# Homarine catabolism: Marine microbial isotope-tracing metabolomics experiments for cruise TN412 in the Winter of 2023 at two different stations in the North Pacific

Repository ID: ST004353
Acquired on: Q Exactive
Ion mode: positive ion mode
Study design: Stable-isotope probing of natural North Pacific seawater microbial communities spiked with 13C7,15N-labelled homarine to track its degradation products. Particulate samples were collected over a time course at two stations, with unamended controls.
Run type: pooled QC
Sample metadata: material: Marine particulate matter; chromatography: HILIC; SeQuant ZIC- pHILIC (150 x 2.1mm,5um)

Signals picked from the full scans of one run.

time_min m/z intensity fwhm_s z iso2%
18.63 95.050 2.2e5 15 - -
18.63 147.113 5.4e4 20 - -
18.64 140.004 2.2e5 178 - -
18.69 83.061 2.7e5 38 - -
18.77 77.039 4.8e4 4 - -
18.79 116.017 3.1e4 51 - -
18.80 124.004 3.2e4 29 - -
18.82 95.050 2.3e5 6 - -
18.82 77.039 6.1e4 12 - -
18.85 94.546 6.4e4 21 - -
18.86 124.004 3.3e4 17 - -
18.88 60.058 3.3e4 15 - -
18.93 101.026 1.0e5 5 1 -
18.94 104.071 3.3e5 11 - -
18.94 83.061 2.9e5 84 - -
18.97 118.086 3.3e5 15 - -
18.97 60.064 9.9e4 33 - -
18.97 88.051 3.0e4 13 - -
18.99 93.070 6.6e4 180 - -
19.01 94.546 6.9e4 14 - -
19.01 123.055 3.0e4 10 - -
19.04 77.039 5.7e4 14 - -
19.05 95.050 2.3e5 18 - -
19.08 75.056 2.6e5 48 - -
19.08 60.064 9.9e4 54 - -
19.08 94.547 6.3e4 15 - -
19.12 406.891 3.0e4 9 - -
19.13 303.902 2.3e5 13 1 16
19.13 92.037 2.3e5 70 - -
19.13 344.929 1.5e5 12 1 13
19.13 262.888 9.9e4 11 - -
19.13 550.868 3.2e4 13 1 -
19.15 104.071 3.4e5 22 - -
19.15 274.959 1.1e5 13 - -
19.15 321.913 8.6e4 12 - -
19.15 325.884 7.5e4 11 - -
19.15 366.911 3.6e4 11 - -
19.15 425.935 3.5e4 12 - -
19.15 259.937 3.4e4 13 - -
19.16 60.058 3.7e4 24 - -
19.18 98.072 2.4e5 174 - -
19.18 448.951 7.3e4 13 1 49
19.18 320.929 6.8e4 10 - -
19.18 113.071 5.7e4 56 - -
19.18 445.925 3.3e4 13 - -
19.19 118.086 3.4e5 40 - -
19.19 309.041 1.8e5 56 - -
19.22 60.045 1.9e5 277 - -
19.24 368.097 4.4e4 10 - -
19.27 94.546 7.2e4 9 - -
19.27 112.062 5.7e4 16 - -
19.27 123.055 2.8e4 8 - -
19.29 95.050 2.3e5 10 - -
19.30 109.102 4.5e4 7 - -
19.33 95.050 2.3e5 5 - -
19.35 124.004 3.1e4 23 - -
19.36 120.024 3.7e4 43 - -
19.38 77.039 7.2e4 22 - -
19.38 60.058 3.2e4 37 - -
19.39 82.538 2.2e5 48 - -
19.44 100.040 2.9e4 30 - -
19.46 176.116 3.5e4 19 - -
19.46 502.915 2.9e4 23 - -
19.47 104.071 2.8e5 7 - -
19.47 649.883 3.7e4 9 1 -
19.49 71.030 2.9e4 8 - -
19.52 94.546 5.7e4 21 - -
19.53 95.050 2.6e5 10 - -
19.58 95.050 2.6e5 7 - -
19.58 122.007 1.8e5 182 - -
19.58 221.023 3.9e4 92 - -
19.58 199.180 3.4e4 100 - -
19.61 95.044 9.1e4 89 - -
19.61 120.024 4.6e4 37 - -
19.66 82.538 2.3e5 4 - -
19.71 95.050 2.2e5 7 - -
19.75 124.004 3.3e4 22 - -
19.80 94.546 6.8e4 33 - -
19.85 77.039 6.5e4 42 - -
19.85 337.899 5.4e4 11 - -
19.85 124.004 3.7e4 50 - -
19.85 400.895 3.5e4 8 - -
19.86 95.050 2.6e5 8 - -
19.88 498.951 4.0e4 14 - -
19.97 116.989 5.3e4 57 - -
20.08 118.086 2.9e5 27 - -
20.08 88.076 2.1e5 43 - -
20.13 104.071 3.1e5 36 - -
20.16 92.037 1.8e5 39 - -
20.19 282.030 3.5e4 64 - -
20.20 107.086 4.2e4 135 - -
20.24 94.546 5.4e4 20 - -
20.25 75.056 2.7e5 52 - -
20.28 222.952 2.8e4 29 - -
20.30 118.086 2.9e5 14 - -
20.30 95.050 2.6e5 24 - -
20.31 104.071 2.9e5 12 - -
20.33 239.985 8.0e4 294 - -
20.34 94.546 7.1e4 13 - -
20.36 95.050 2.6e5 7 - -
20.38 60.045 2.2e5 67 - -
20.41 104.071 2.9e5 6 - -
20.47 95.050 2.4e5 4 - -
20.50 118.086 2.8e5 6 - -
20.53 104.071 3.3e5 40 - -
20.55 94.546 6.6e4 14 - -
20.55 370.991 2.9e4 50 - -
20.58 95.050 3.1e5 11 - -
20.58 60.045 2.2e5 11 - -
20.58 72.081 1.3e5 34 - -
20.58 112.062 9.3e4 22 - -
20.58 120.972 5.1e4 122 - -
20.59 62.061 1.9e5 21 - -
20.64 88.076 2.3e5 26 - -
20.64 107.071 4.2e4 42 - -
20.66 60.045 2.1e5 11 - -
20.66 159.022 2.8e4 14 - -
20.70 82.538 2.6e5 84 - -
20.72 118.086 2.8e5 46 - -
20.72 212.074 1.5e5 21 - -
20.72 77.039 8.0e4 34 - -
20.72 223.096 4.2e4 41 - -
20.73 75.056 2.8e5 18 - -
20.73 62.061 1.8e5 6 - -
20.73 119.069 1.8e5 216 - -
20.75 95.050 3.3e5 8 - -
20.75 140.004 2.2e5 174 - -
20.75 84.012 2.1e5 354 - -
20.75 91.543 5.4e4 80 - -
20.75 279.159 3.5e4 17 - -
20.75 159.065 2.9e4 15 - -
20.78 90.092 9.8e4 42 - -
20.78 94.546 5.6e4 11 - -
20.84 92.037 1.7e5 126 - -
20.87 95.050 3.0e5 4 - -
20.92 77.039 7.5e4 25 - -
20.92 308.990 3.4e4 27 - -
20.92 268.993 3.3e4 29 - -
20.94 88.076 2.1e5 22 - -
20.94 134.999 5.7e4 112 - -
20.94 94.546 5.2e4 3 - -
20.94 142.004 3.0e4 11 - -
20.95 95.050 3.0e5 10 - -
21.01 122.006 1.8e5 30 - -
21.06 75.056 2.6e5 14 - -
21.06 500.949 3.0e4 11 - -
21.12 95.050 3.0e5 14 - -
21.14 122.006 1.8e5 7 - -
21.15 94.546 7.2e4 31 - -
21.17 454.960 3.1e4 14 - -
21.22 88.076 2.0e5 9 - -
21.23 90.092 1.0e5 37 - -
21.28 122.007 1.9e5 14 - -
21.28 120.024 5.1e4 80 - -
21.29 104.071 2.8e5 10 - -
21.29 83.061 1.8e5 4 - -
21.37 104.071 2.9e5 8 - -
21.39 82.538 2.2e5 51 - -
21.42 95.050 2.8e5 12 - -
21.42 101.028 2.9e4 31 - -
21.45 77.039 7.7e4 15 - -
21.46 370.991 3.6e4 9 - -
21.50 98.072 3.0e5 80 1 -
21.50 124.087 1.0e5 151 - -
21.50 85.077 5.8e4 7 - -
21.50 103.087 5.8e4 5 - -
21.54 104.071 2.9e5 18 - -
21.56 94.546 6.1e4 16 - -
21.56 116.989 5.3e4 37 - -
21.59 75.056 3.0e5 39 - -
21.60 93.022 5.1e4 148 - -
21.60 111.067 4.5e4 46 - -
21.64 88.076 2.1e5 22 - -
21.64 112.062 6.2e4 22 - -
21.64 96.081 3.2e4 44 - -
21.65 83.061 2.7e5 22 - -
21.65 178.986 3.2e4 53 - -
21.67 95.050 3.1e5 19 - -
21.74 165.067 2.4e5 121 - -
21.74 197.008 1.0e5 142 - -
21.76 83.061 3.4e5 20 1 -
21.76 139.018 3.4e5 524 - -
21.76 62.061 2.0e5 158 - -
21.78 122.006 1.9e5 43 - -
21.81 228.196 1.0e5 630 - -
21.84 199.041 2.3e5 267 - -
21.84 183.028 2.2e5 473 - -
21.84 70.066 5.6e4 112 - -
21.84 81.045 3.9e4 49 - -
21.85 75.056 3.2e5 8 - -
21.85 124.087 8.7e4 5 - -
21.87 104.071 2.9e5 11 - -
21.87 88.076 2.2e5 17 - -
21.87 123.067 5.0e4 145 - -
21.88 98.072 2.7e5 15 - -
21.88 60.045 2.4e5 66 - -
21.88 94.546 7.1e4 15 - -
21.88 112.051 3.1e4 54 - -
21.88 139.988 2.9e4 103 - -
21.90 166.064 3.4e5 401 - -
21.90 239.021 3.0e5 457 - -
21.90 240.022 1.4e5 441 - -
21.90 165.071 8.4e4 22 - -
21.91 182.031 1.8e5 475 - -
21.91 241.019 1.3e5 450 - -
21.91 231.983 7.2e4 271 - -
21.91 200.042 5.3e4 32 - -
21.91 75.100 4.1e4 229 - -
21.93 242.020 3.8e4 56 - -
21.95 120.024 6.3e4 47 - -
21.95 94.546 6.0e4 11 - -
21.98 101.026 1.3e5 5 - -
21.99 95.050 3.3e5 15 - -
22.04 77.039 7.1e4 49 - -
22.07 75.056 2.8e5 5 - -
22.12 177.055 4.9e4 137 - -
22.12 124.004 2.9e4 10 - -
22.12 101.028 2.9e4 14 - -
22.14 88.076 2.2e5 14 - -
22.20 119.069 1.6e5 8 - -
22.20 112.051 4.3e4 37 - -
22.21 75.056 3.2e5 20 - -
22.21 118.086 2.9e5 59 - -
22.21 94.546 6.6e4 23 - -
22.31 118.086 2.7e5 4 - -
22.32 60.045 2.4e5 20 - -
22.34 74.061 2.2e5 67 - -
22.35 95.050 3.3e5 13 - -
22.37 118.086 2.9e5 8 - -
22.37 84.056 1.1e5 116 - -
22.39 104.071 3.1e5 39 - -
22.39 103.087 8.1e4 6 - -
22.40 83.061 2.5e5 27 - -
22.46 98.072 3.0e5 22 - -
22.48 95.050 3.1e5 6 - -
22.49 88.076 2.3e5 18 - -
22.53 122.071 9.4e4 83 - -
22.53 142.061 6.9e4 130 - -
22.54 95.050 3.4e5 4 - -
22.54 237.987 1.9e5 474 - -
22.56 98.072 3.0e5 4 - -
22.57 124.004 3.2e4 21 - -
22.65 75.056 3.0e5 24 - -
22.65 94.546 6.8e4 25 - -
22.70 104.071 2.7e5 8 - -
22.70 97.076 2.0e5 4 - -
22.70 111.092 1.8e5 4 - -
22.70 124.087 1.5e5 80 - -
22.70 110.072 1.2e5 82 - -
22.70 103.087 1.1e5 4 - -
22.70 87.092 9.2e4 4 - -
22.70 95.061 8.9e4 63 - -
22.70 112.087 8.8e4 11 - -
22.70 140.082 8.2e4 31 - -
22.70 128.954 6.4e4 4 - -
22.70 126.103 6.3e4 7 - -
22.70 109.076 6.2e4 7 - -
22.70 137.082 6.0e4 87 - -
22.70 117.102 4.5e4 8 - -
22.70 115.087 3.2e4 17 - -
22.70 165.114 3.0e4 10 - -
22.70 154.098 2.8e4 18 - -
22.78 116.071 4.4e4 66 - -
22.80 104.071 2.6e5 17 1 -
22.81 102.067 5.3e4 9 - -
22.81 117.066 5.2e4 14 - -
22.83 112.062 1.6e5 12 - -
22.83 100.076 1.5e5 259 - -
22.83 72.081 1.3e5 67 - -
22.83 96.045 5.8e4 21 - -
22.83 96.056 4.5e4 25 - -
22.83 142.004 3.4e4 25 - -
22.84 88.076 2.3e5 21 - -
22.84 152.047 4.2e4 169 - -
22.84 159.022 4.1e4 10 - -
22.86 85.051 2.9e4 16 - -
22.89 120.056 3.5e4 12 - -
22.89 108.056 3.4e4 24 - -
22.91 136.087 3.6e4 51 - -
22.92 128.954 2.3e5 5 - -
22.92 94.546 5.7e4 22 - -
22.94 103.051 4.7e4 10 - -
22.94 62.982 3.3e4 8 - -
22.95 75.056 2.7e5 22 - -
22.95 259.147 1.3e5 35 1 -
22.95 111.056 7.5e4 101 - -
22.95 87.056 6.3e4 58 - -
22.97 74.061 2.9e5 47 - -
22.97 88.076 2.4e5 17 - -
22.98 143.040 1.4e5 271 - -
22.98 123.055 4.5e4 12 - -
23.01 60.064 3.0e4 56 - -
23.01 197.995 2.9e4 34 - -
23.03 269.010 1.2e5 469 - -
23.03 124.051 4.4e4 86 - -
23.03 416.978 3.5e4 15 - -
23.04 318.112 9.9e4 83 - -
23.07 226.021 6.8e4 407 - -
23.07 142.002 6.5e4 50 - -
23.07 314.001 6.4e4 97 - -
23.07 100.051 3.9e4 32 - -
23.07 502.915 3.4e4 55 - -
23.09 83.061 2.2e5 29 - -
23.09 128.954 1.6e5 6 - -
23.09 87.092 1.1e5 5 - -
23.09 73.077 9.8e4 5 - -
23.09 69.045 7.5e4 6 - -
23.09 127.087 3.8e4 30 - -
23.09 141.113 3.0e4 15 - -
23.11 396.970 4.2e4 64 - -
23.11 648.884 3.8e4 6 - -
23.12 104.071 2.1e5 81 - -
23.12 314.997 6.3e4 91 - -
23.12 329.964 3.2e4 43 - -
23.18 74.061 2.7e5 4 - -
23.18 415.982 2.9e4 52 - -
23.20 118.035 2.9e5 32 - -
23.20 94.546 7.6e4 28 - -
23.21 102.022 3.2e5 46 - -
23.21 142.004 3.4e4 18 - -
23.23 155.982 1.6e5 470 - -
23.23 414.980 6.2e4 121 - -
23.25 143.048 3.4e5 354 - -
23.25 94.547 4.5e4 21 - -
23.26 125.045 7.9e4 524 - -
23.26 190.956 7.7e4 65 - -
23.26 201.039 6.1e4 21 - -
23.26 173.992 4.6e4 88 - -
23.28 159.016 1.2e5 78 - -
23.28 99.532 3.1e4 48 - -
23.29 225.021 2.6e5 479 - -
23.29 218.003 5.8e4 71 - -
23.31 271.008 4.5e4 44 - -
23.31 352.980 3.4e4 60 - -
23.32 128.954 2.6e5 6 - -
23.32 88.076 2.0e5 8 - -
23.32 62.982 7.7e4 5 - -
23.32 186.944 7.4e4 6 - -
23.32 118.123 3.5e4 54 - -
23.32 116.082 3.3e4 38 - -
23.34 60.045 3.0e5 52 - -
23.35 216.005 1.4e5 85 - -
23.37 75.056 2.2e5 21 - -
23.38 313.000 2.1e5 471 - -
23.38 116.989 1.1e5 66 - -
23.38 503.912 3.4e4 62 - -
23.40 176.025 9.3e4 64 - -
23.42 649.882 3.0e4 55 - -
23.43 87.092 1.4e5 4 - -
23.43 119.082 9.6e4 4 - -
23.43 96.053 6.0e4 34 - -
23.43 501.914 5.7e4 53 - -
23.43 647.884 3.5e4 14 - -
23.45 85.077 3.2e5 6 - -
23.45 103.087 1.5e5 5 - -
23.46 227.018 7.1e4 291 - -
23.46 126.041 6.4e4 394 - -
23.48 140.004 2.6e5 99 - -
23.48 114.956 8.1e4 57 - -
23.48 92.037 4.3e4 19 - -
23.48 270.012 4.0e4 72 - -
23.49 217.006 5.8e4 57 - -
23.51 605.892 3.0e4 36 - -
23.52 142.052 2.9e5 524 1 -
23.54 160.012 1.2e5 88 1 -
23.54 119.040 9.9e4 91 - -
23.54 136.022 8.3e4 665 - -
23.54 151.035 6.9e4 86 - -
23.54 203.993 6.0e4 65 - -
23.55 141.005 6.8e4 68 - -
23.55 94.546 5.5e4 12 - -
23.55 247.983 5.0e4 80 - -
23.55 165.051 3.1e4 82 - -
23.57 168.044 6.7e4 83 - -
23.57 140.997 3.5e4 37 - -
23.57 118.986 3.5e4 44 - -
23.57 603.893 3.2e4 30 - -
23.57 178.014 2.9e4 31 - -
23.59 98.978 3.7e4 38 - -
23.60 120.024 1.3e5 81 - -
23.60 125.020 8.1e4 83 - -
23.60 127.075 2.9e4 10 - -
23.60 184.057 2.9e4 25 - -
23.62 73.065 6.6e4 53 - -
23.62 192.990 4.5e4 57 - -
23.63 240.998 3.0e4 84 - -
23.69 128.954 2.4e5 5 - -
23.69 111.092 7.1e4 6 - -
23.69 117.989 3.0e4 54 - -
23.71 132.966 8.9e4 68 - -
23.71 167.047 6.0e4 69 - -
23.71 99.041 3.8e4 71 - -
23.72 116.002 7.8e4 80 - -
23.72 145.028 3.7e4 41 - -
23.74 177.026 3.0e4 61 - -
23.76 83.038 8.0e4 28 - -
23.76 144.031 4.0e4 48 - -
23.76 167.107 3.5e4 22 - -
23.77 88.076 2.3e5 31 - -
23.77 136.996 5.4e4 46 - -
